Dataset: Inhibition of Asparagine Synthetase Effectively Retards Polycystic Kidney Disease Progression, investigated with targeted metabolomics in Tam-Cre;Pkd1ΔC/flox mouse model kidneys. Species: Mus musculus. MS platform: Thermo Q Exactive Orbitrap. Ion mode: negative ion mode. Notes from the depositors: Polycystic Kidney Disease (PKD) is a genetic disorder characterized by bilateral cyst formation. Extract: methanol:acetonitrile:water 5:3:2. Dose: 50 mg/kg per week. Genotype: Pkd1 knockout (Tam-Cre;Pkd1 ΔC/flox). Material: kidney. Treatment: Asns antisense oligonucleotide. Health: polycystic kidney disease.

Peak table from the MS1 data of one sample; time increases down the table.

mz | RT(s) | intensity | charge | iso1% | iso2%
339.003 | 231 | 1.3e5 | 1 | 19 | -
580.363 | 231 | 1.3e5 | - | - | -
763.561 | 231 | 9.0e4 | - | - | -
185.155 | 231 | 7.8e4 | - | - | -
846.586 | 231 | 5.8e4 | - | - | -
96.970 | 231 | 2.4e5 | - | - | -
238.870 | 231 | 1.2e5 | - | - | -
648.388 | 232 | 9.7e4 | 1 | 43 | -
192.911 | 232 | 3.0e5 | - | - | -
199.170 | 233 | 9.0e4 | 1 | 17 | -
350.860 | 234 | 5.3e4 | - | - | -
272.883 | 234 | 6.5e5 | - | - | -
176.895 | 234 | 1.1e5 | - | - | -
96.970 | 234 | 2.4e5 | - | - | -
106.041 | 234 | 2.1e5 | - | - | -
273.883 | 234 | 1.3e5 | - | - | -
620.393 | 234 | 5.3e4 | 1 | 29 | -
594.341 | 234 | 1.7e5 | 1 | 35 | -
118.927 | 235 | 1.9e5 | - | - | -
221.121 | 236 | 4.8e5 | - | - | -
96.970 | 236 | 2.2e5 | - | - | -
236.887 | 236 | 5.4e4 | - | - | -
74.025 | 236 | 1.8e5 | - | - | -
115.051 | 236 | 1.5e5 | - | - | -
83.025 | 237 | 2.6e5 | - | - | -
257.846 | 237 | 8.2e4 | - | - | -
196.895 | 237 | 7.7e4 | - | - | -
214.859 | 237 | 2.8e5 | - | - | -
94.981 | 237 | 5.6e5 | - | - | -
234.820 | 237 | 7.0e4 | - | - | -
217.854 | 237 | 6.4e5 | - | - | -
136.892 | 237 | 5.9e5 | - | - | -
292.837 | 237 | 3.5e5 | 1 | 15 | -
96.970 | 237 | 2.3e5 | - | - | -
135.895 | 237 | 2.3e5 | - | - | -
192.911 | 237 | 2.0e5 | - | - | -
161.100 | 237 | 1.2e5 | - | - | -
115.051 | 238 | 1.6e5 | - | - | -
126.965 | 238 | 5.6e5 | - | - | -
372.808 | 238 | 1.7e5 | 1 | 38 | -
338.761 | 238 | 5.9e4 | - | - | -
78.919 | 238 | 4.4e5 | - | - | -
340.796 | 239 | 2.6e5 | 1 | 22 | 35
218.852 | 239 | 1.4e5 | - | - | -
337.797 | 239 | 1.8e5 | 1 | 8 | -
314.785 | 240 | 7.0e4 | - | - | -
272.820 | 240 | 6.2e4 | - | - | -
339.796 | 240 | 1.2e5 | - | - | -
336.796 | 240 | 1.0e5 | - | - | -
338.795 | 240 | 1.8e5 | - | - | -
115.051 | 240 | 1.7e5 | - | - | -
316.890 | 240 | 1.6e5 | - | - | -
334.797 | 240 | 1.4e5 | - | - | -
316.779 | 241 | 4.4e5 | 1 | 33 | -
256.846 | 241 | 3.3e5 | - | - | -
96.970 | 241 | 2.2e5 | - | - | -
83.025 | 242 | 4.8e5 | - | - | -
74.025 | 242 | 2.1e5 | - | - | -
106.041 | 242 | 3.7e5 | - | - | -
159.894 | 242 | 1.4e5 | - | - | -
121.030 | 243 | 8.3e4 | - | - | -
160.893 | 244 | 1.4e5 | - | - | -
115.051 | 245 | 2.0e5 | - | - | -
97.041 | 245 | 1.3e5 | - | - | -
121.030 | 245 | 7.5e4 | - | - | -
156.895 | 245 | 1.1e5 | - | - | -
195.906 | 246 | 5.1e5 | - | - | -
159.894 | 246 | 1.2e5 | - | - | -
83.025 | 246 | 5.8e5 | - | - | -
106.041 | 246 | 3.6e5 | - | - | -
121.030 | 246 | 7.6e4 | - | - | -
106.041 | 247 | 3.7e5 | - | - | -
74.025 | 247 | 2.1e5 | - | - | -
221.121 | 248 | 2.2e5 | - | - | -
84.991 | 248 | 9.4e4 | - | - | -
100.986 | 248 | 1.1e5 | - | - | -
352.946 | 248 | 7.4e4 | - | - | -
392.938 | 248 | 5.6e4 | - | - | -
221.121 | 249 | 2.0e5 | - | - | -
192.911 | 249 | 1.7e5 | - | - | -
310.935 | 249 | 8.7e4 | - | - | -
286.974 | 249 | 8.5e4 | - | - | -
228.932 | 249 | 7.6e4 | - | - | -
376.907 | 249 | 6.9e4 | - | - | -
99.006 | 249 | 3.6e5 | - | - | -
181.009 | 249 | 1.6e5 | 1 | 5 | -
127.001 | 249 | 5.0e5 | - | - | -
134.895 | 249 | 3.1e5 | - | - | -
204.971 | 249 | 1.9e5 | - | - | -
246.981 | 249 | 1.2e5 | - | - | -
270.942 | 249 | 1.2e5 | - | - | -
162.960 | 249 | 9.3e4 | - | - | -
176.984 | 249 | 8.6e4 | - | - | -
142.020 | 250 | 8.9e4 | - | - | -
121.030 | 250 | 8.2e4 | - | - | -
74.025 | 250 | 2.2e5 | - | - | -
106.041 | 251 | 3.8e5 | - | - | -
80.917 | 251 | 4.3e5 | - | - | -
98.025 | 252 | 1.6e5 | - | - | -
78.919 | 252 | 4.2e5 | - | - | -
74.025 | 253 | 2.2e5 | - | - | -
86.025 | 253 | 1.2e5 | - | - | -
106.041 | 253 | 4.1e5 | - | - | -
121.030 | 254 | 7.8e4 | - | - | -
134.895 | 255 | 2.7e5 | - | - | -
122.036 | 255 | 5.5e4 | - | - | -
75.009 | 255 | 9.2e4 | - | - | -
195.906 | 255 | 3.4e5 | - | - | -
74.025 | 256 | 2.6e5 | - | - | -
98.025 | 256 | 2.1e5 | - | - | -
109.041 | 257 | 2.3e5 | 1 | 7 | -
122.036 | 257 | 6.3e4 | - | - | -
75.009 | 257 | 1.2e5 | - | - | -
106.041 | 257 | 3.7e5 | - | - | -
127.001 | 258 | 2.5e5 | - | - | -
121.030 | 258 | 7.8e4 | - | - | -
74.025 | 259 | 2.5e5 | - | - | -
122.036 | 259 | 6.9e4 | - | - | -
109.041 | 259 | 2.7e5 | - | - | -
98.025 | 259 | 2.6e5 | - | - | -
86.025 | 259 | 1.7e5 | - | - | -
65.015 | 259 | 1.6e5 | - | - | -
92.025 | 259 | 1.4e5 | - | - | -
78.919 | 259 | 4.1e5 | - | - | -
75.009 | 259 | 1.5e5 | - | - | -
107.025 | 259 | 7.3e4 | - | - | -
127.001 | 259 | 2.6e5 | - | - | -
80.917 | 261 | 4.5e5 | - | - | -
117.929 | 261 | 3.5e5 | - | - | -
101.024 | 261 | 9.6e4 | - | - | -
121.030 | 261 | 8.1e4 | - | - | -
78.919 | 262 | 4.3e5 | - | - | -
134.895 | 262 | 3.1e5 | - | - | -
134.895 | 262 | 2.8e5 | - | - | -
106.041 | 263 | 2.9e5 | - | - | -
98.025 | 263 | 2.4e5 | - | - | -
122.036 | 263 | 6.5e4 | - | - | -
68.014 | 263 | 3.4e5 | - | - | -
75.009 | 263 | 1.8e5 | - | - | -
86.025 | 263 | 1.7e5 | - | - | -
121.030 | 264 | 8.4e4 | - | - | -
106.041 | 265 | 2.7e5 | - | - | -
75.009 | 265 | 2.0e5 | - | - | -
95.025 | 265 | 1.2e5 | - | - | -
78.919 | 265 | 4.2e5 | - | - | -
98.025 | 265 | 2.7e5 | - | - | -
127.001 | 265 | 2.5e5 | - | - | -
113.036 | 265 | 1.3e5 | - | - | -
80.917 | 265 | 4.4e5 | - | - | -
195.906 | 265 | 3.0e5 | - | - | -
116.930 | 266 | 5.7e4 | - | - | -
121.030 | 267 | 9.0e4 | - | - | -
117.929 | 267 | 3.4e5 | - | - | -
94.981 | 268 | 3.3e5 | - | - | -
74.025 | 268 | 3.0e5 | - | - | -
107.025 | 268 | 6.1e4 | - | - | -
80.917 | 268 | 4.4e5 | - | - | -
89.024 | 268 | 1.8e5 | - | - | -
106.041 | 268 | 2.1e5 | - | - | -
68.014 | 269 | 2.8e5 | - | - | -
101.024 | 269 | 1.0e5 | - | - | -
78.919 | 270 | 4.1e5 | - | - | -
127.001 | 271 | 2.3e5 | - | - | -
93.021 | 271 | 1.0e5 | - | - | -
121.030 | 271 | 8.9e4 | - | - | -
103.004 | 271 | 8.1e4 | - | - | -
68.014 | 271 | 3.4e5 | - | - | -
97.041 | 271 | 2.3e5 | - | - | -
122.036 | 271 | 6.0e4 | - | - | -
115.051 | 271 | 3.0e5 | - | - | -
78.919 | 271 | 4.1e5 | - | - | -
114.934 | 271 | 1.4e5 | - | - | -
72.009 | 272 | 1.4e5 | - | - | -
132.923 | 272 | 1.2e5 | - | - | -
121.030 | 272 | 8.2e4 | - | - | -
99.020 | 272 | 1.5e5 | - | - | -
74.025 | 272 | 3.2e5 | - | - | -
195.906 | 273 | 2.7e5 | - | - | -
72.009 | 273 | 1.5e5 | - | - | -
127.001 | 273 | 2.3e5 | - | - | -
68.014 | 274 | 3.3e5 | - | - | -
114.934 | 274 | 1.4e5 | - | - | -
75.009 | 274 | 2.8e5 | 1 | 3 | -
98.025 | 274 | 3.0e5 | - | - | -
121.030 | 274 | 8.0e4 | - | - | -
107.025 | 274 | 5.2e4 | - | - | -
126.965 | 275 | 5.2e5 | - | - | -
78.919 | 275 | 4.3e5 | - | - | -
74.025 | 275 | 3.2e5 | - | - | -
127.001 | 276 | 2.1e5 | - | - | -
114.934 | 276 | 1.4e5 | - | - | -
106.041 | 277 | 1.8e5 | - | - | -
117.929 | 277 | 3.0e5 | - | - | -
99.020 | 277 | 1.7e5 | - | - | -
126.965 | 278 | 5.3e5 | - | - | -
68.014 | 278 | 3.2e5 | - | - | -
98.025 | 278 | 3.2e5 | - | - | -
97.041 | 278 | 2.2e5 | - | - | -
85.004 | 278 | 1.4e5 | - | - | -
95.025 | 278 | 1.0e5 | - | - | -
